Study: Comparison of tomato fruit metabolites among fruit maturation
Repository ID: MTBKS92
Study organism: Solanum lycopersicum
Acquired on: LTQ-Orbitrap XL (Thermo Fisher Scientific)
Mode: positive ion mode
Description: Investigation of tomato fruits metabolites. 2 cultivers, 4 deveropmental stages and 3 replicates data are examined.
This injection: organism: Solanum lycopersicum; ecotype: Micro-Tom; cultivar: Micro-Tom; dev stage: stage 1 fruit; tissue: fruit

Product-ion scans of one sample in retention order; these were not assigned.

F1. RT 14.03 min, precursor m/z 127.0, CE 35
ProductMz	RA
126.8	100

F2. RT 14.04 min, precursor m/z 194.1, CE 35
ProductMz	RA
136.0	1
165.9	1
185.0	1
193.7	100

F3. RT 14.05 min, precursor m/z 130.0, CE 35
ProductMz	RA
87.9	1
111.9	1
120.1	1
129.7	100

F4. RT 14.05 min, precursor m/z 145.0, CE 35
ProductMz	RA
144.7	100

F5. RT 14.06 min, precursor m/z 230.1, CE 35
ProductMz	RA
189.0	1
211.7	1
212.8	1
229.7	100

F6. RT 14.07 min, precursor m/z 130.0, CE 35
ProductMz	RA
119.9	1
129.7	100

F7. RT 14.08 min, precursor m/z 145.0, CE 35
ProductMz	RA
144.6	100

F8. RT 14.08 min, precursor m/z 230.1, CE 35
ProductMz	RA
211.7	100

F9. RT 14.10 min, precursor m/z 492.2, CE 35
ProductMz	RA
311.9	9
329.2	4
329.8	30
473.8	100
474.6	1

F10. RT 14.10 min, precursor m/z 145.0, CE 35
ProductMz	RA
96.9	100

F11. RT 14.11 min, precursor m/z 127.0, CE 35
ProductMz	RA
126.6	100

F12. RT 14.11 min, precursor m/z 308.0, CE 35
ProductMz	RA
94.9	1
96.9	1
131.9	1
189.9	1
233.8	1
247.0	1
248.9	1
249.9	1
264.7	1
265.7	1
271.2	1
279.0	1
279.7	1
290.8	1
307.6	100
